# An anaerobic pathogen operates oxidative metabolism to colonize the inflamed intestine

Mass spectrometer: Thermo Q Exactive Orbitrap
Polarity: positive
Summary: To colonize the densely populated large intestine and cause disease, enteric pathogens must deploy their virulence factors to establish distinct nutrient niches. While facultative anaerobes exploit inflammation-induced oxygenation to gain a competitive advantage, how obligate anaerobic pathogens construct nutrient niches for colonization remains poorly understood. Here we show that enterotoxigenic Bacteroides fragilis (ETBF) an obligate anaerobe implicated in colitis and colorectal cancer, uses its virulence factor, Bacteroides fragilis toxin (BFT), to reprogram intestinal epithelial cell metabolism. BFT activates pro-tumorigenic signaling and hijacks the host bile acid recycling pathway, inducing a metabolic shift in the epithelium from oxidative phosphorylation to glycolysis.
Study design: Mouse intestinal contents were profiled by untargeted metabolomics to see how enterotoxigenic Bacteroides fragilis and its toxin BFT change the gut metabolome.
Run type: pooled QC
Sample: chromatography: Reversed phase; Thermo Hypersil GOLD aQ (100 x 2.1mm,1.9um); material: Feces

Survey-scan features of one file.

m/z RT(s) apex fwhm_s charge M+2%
118.0862 361 1.8e6 4 - -
295.1653 361 1.7e6 3 1 -
396.1402 361 9.4e5 6 1 -
215.0817 361 1.7e6 5 1 -
360.2128 362 1.2e6 3 1 -
398.2399 363 5.6e6 3 2 -
118.0862 364 1.8e6 7 - -
217.0973 365 1.6e6 3 1 -
383.1812 365 1.2e6 3 1 -
85.0846 366 8.8e5 1 - -
409.2155 366 1.5e6 3 1 5
263.1425 368 1.2e6 3 1 5
320.1241 370 3.6e6 3 1 1
344.2279 370 1.0e6 3 1 -
483.2450 371 8.2e5 5 1 5
556.2976 371 8.1e5 10 1 6
118.0862 371 1.7e6 6 - -
252.1230 371 8.5e5 3 1 -
565.1764 372 1.9e6 2 1 6
587.1583 372 1.5e6 2 1 6
348.8781 373 8.4e5 3 3 -
433.1341 374 2.3e6 3 1 4
455.1160 374 1.5e6 3 1 4
263.1027 374 9.1e5 3 1 -
302.2075 374 1.1e6 3 1 -
288.1918 374 7.9e5 3 1 -
572.3115 375 8.9e5 3 2 -
265.1547 377 2.9e6 3 1 -
393.1516 377 1.9e6 3 1 -
359.2288 378 1.6e6 3 1 -
474.2600 379 1.2e6 3 1 -
362.2172 380 9.3e5 3 1 10
289.1394 380 1.4e6 3 1 -
671.3595 381 1.8e6 3 2 -
118.0862 381 1.9e6 9 - -
373.2444 382 1.2e6 3 1 -
245.1860 382 2.9e6 3 1 -
510.2539 382 1.1e6 2 2 -
320.1240 383 1.2e6 3 1 -
418.7059 384 1.5e6 3 2 -
511.7630 384 9.4e5 2 2 -
231.1129 385 1.0e6 3 1 -
345.2132 386 8.2e5 3 1 -
118.0862 388 2.0e6 8 - -
493.2809 388 1.6e6 3 1 5
244.1544 388 1.1e6 3 1 -
227.1278 388 2.9e6 3 1 -
324.1111 388 1.1e6 3 1 6
451.2529 391 1.0e6 2 2 -
345.2132 391 8.9e5 3 1 -
318.2023 391 1.4e6 4 1 -
288.1917 391 1.2e6 3 1 -
83.0609 391 7.8e5 48 - -
332.2178 391 8.7e5 3 1 -
253.6579 392 4.0e6 2 2 -
506.3087 392 2.0e6 2 1 5
319.2014 392 8.0e5 3 1 -
360.2128 392 1.5e6 3 1 -
363.7289 394 9.0e5 4 2 -
118.0862 395 1.9e6 2 - -
499.3279 395 1.5e6 2 1 6
266.1751 395 8.4e5 3 - -
229.0973 396 3.5e6 3 1 1
245.1860 396 4.6e6 3 1 -
118.0862 396 1.8e6 2 - -
311.6815 397 9.7e5 3 1 -
426.4834 397 1.7e6 3 2 -
426.7343 397 1.4e6 3 - -
568.3089 397 1.4e6 3 3 -
515.3189 398 3.1e6 2 1 3
378.7071 398 1.2e6 5 2 -
289.1393 398 7.6e6 3 1 1
565.1552 398 1.4e6 3 1 -
252.0866 399 1.3e6 3 1 -
346.1760 399 1.1e6 3 1 -
765.3703 400 6.3e6 2 2 -
339.1549 400 1.3e6 3 1 -
118.0861 400 2.0e6 7 - -
288.1916 400 1.1e6 3 1 -
271.1727 401 3.1e6 3 1 -
541.3384 401 7.6e6 3 1 6
302.2073 401 2.1e6 3 1 -
581.3405 401 7.9e5 2 1 -
271.6744 401 8.9e5 3 - -
83.0609 402 8.3e5 12 - -
283.1075 402 3.0e6 3 1 -
229.0974 403 2.3e6 2 1 5
515.1905 403 6.6e6 3 1 10
365.1739 403 6.6e6 3 1 5
387.1557 403 3.0e6 3 1 5
235.1110 403 2.1e6 3 - -
493.2084 403 7.5e6 3 1 8
269.0897 403 2.2e6 4 1 5
492.2023 404 9.1e5 2 - -
246.1017 404 2.9e6 2 - -
514.1843 404 9.2e5 2 - -
387.2599 405 9.1e5 3 1 -
344.7066 405 8.2e5 3 2 -
118.0862 406 1.8e6 1 - -
388.2540 406 8.6e5 3 1 -
225.1122 406 8.6e5 3 1 -
325.1393 407 8.8e5 3 1 -
234.1489 408 1.4e6 3 1 -
269.1747 409 3.8e6 3 1 -
346.1972 409 1.1e6 3 1 -
211.1330 412 9.8e5 3 1 -
193.1225 412 8.6e5 3 1 -
282.1699 415 1.8e6 3 1 -
305.1358 415 1.5e6 3 1 -
247.1329 415 9.0e5 3 1 -
83.0609 415 8.2e5 11 - -
315.1661 416 2.6e6 3 1 -
328.2229 416 1.3e6 3 1 -
118.0862 416 1.9e6 10 - -
587.1371 416 1.0e6 3 1 8
643.8202 416 1.1e6 3 2 -
321.1479 419 1.3e6 3 1 5
111.1167 419 2.9e6 1 - -
501.7769 420 8.6e5 3 2 -
579.3173 421 8.1e5 2 2 -
458.2649 422 7.5e6 3 1 4
565.1553 422 2.8e6 4 1 6
346.1972 422 1.3e6 3 1 -
539.3229 423 7.1e6 2 1 6
270.1650 423 2.2e6 2 2 -
83.0609 423 7.9e5 1 - -
631.3661 423 1.8e6 3 1 6
369.1656 424 3.7e6 3 1 2
118.0862 424 1.8e6 4 - -
663.3802 425 1.1e6 2 2 -
245.1860 426 4.6e6 3 1 -
444.2816 427 8.5e5 3 1 -
378.1295 427 8.1e5 3 1 -
685.3751 428 8.2e5 3 2 -
211.1329 430 2.8e6 3 1 -
193.1224 430 2.0e6 3 1 -
538.2859 430 1.6e6 2 1 5
246.1700 430 1.6e6 3 1 -
209.1537 430 1.0e6 3 1 -
118.0862 431 1.9e6 8 - -
409.7239 431 1.6e6 3 2 -
174.0551 431 1.6e6 1 1 -
146.0601 432 8.3e6 2 - -
248.1143 432 1.3e6 3 1 5
207.1380 432 1.3e6 2 1 -
387.2012 432 1.3e6 3 1 5
83.0609 432 9.3e5 9 1 -
565.1552 432 3.5e6 2 1 6
495.7719 432 2.4e6 2 2 -
394.7425 432 8.7e5 6 1 -
214.0475 433 5.5e6 3 1 -
174.0551 433 2.5e6 3 - -
435.2581 433 2.6e6 3 2 -
431.0973 434 4.9e6 3 1 4
460.7453 434 8.9e5 2 2 -
330.2386 434 1.3e6 3 1 -
279.1704 436 1.9e6 3 1 -
692.3831 436 8.1e5 3 2 -
587.1372 437 1.1e6 4 1 7
432.2804 438 8.6e5 3 1 -
118.0862 438 1.9e6 3 - -
417.1179 439 1.8e6 3 1 3
460.2764 442 1.4e6 3 2 -
276.1581 443 7.9e5 3 2 -
209.1173 443 2.5e6 3 1 -
227.1278 443 1.1e6 3 1 -
382.1494 444 1.0e6 3 1 -
458.2648 444 7.8e5 4 1 -
316.1212 445 1.3e6 3 1 5
83.0608 445 8.5e5 2 - -
440.6203 445 8.0e5 3 - -
320.7232 446 8.1e5 3 2 -
241.1070 446 1.2e6 3 1 -
461.1077 447 1.3e6 3 1 -
247.1441 448 2.4e6 10 - -
338.1709 448 1.3e6 3 1 -
118.0862 448 1.9e6 6 - -
349.1505 448 1.6e6 3 1 -
565.1552 449 1.6e6 3 1 5
597.1450 449 8.0e5 3 1 8
209.1173 449 1.8e6 6 - -
83.0609 449 1.0e6 2 - -
249.1097 449 1.3e6 3 1 -
85.0847 452 8.5e5 2 - -
417.2350 452 2.6e6 3 2 -
425.7664 452 9.4e5 2 2 -
118.0862 454 1.9e6 2 - -
83.0609 454 9.3e5 7 - -
419.2084 455 1.1e6 4 - -
440.1874 455 1.0e6 4 1 -
439.1840 456 4.4e6 4 - -
462.2598 456 1.1e6 4 - -
118.0862 457 1.9e6 4 - -
410.2272 457 9.9e5 3 2 -
258.2065 457 2.0e6 3 1 -
85.0846 459 8.8e5 4 - -
428.2744 459 9.5e5 3 2 -
400.7714 459 9.4e5 3 2 -
279.1704 460 2.0e6 3 1 -
118.0862 460 1.9e6 2 - -
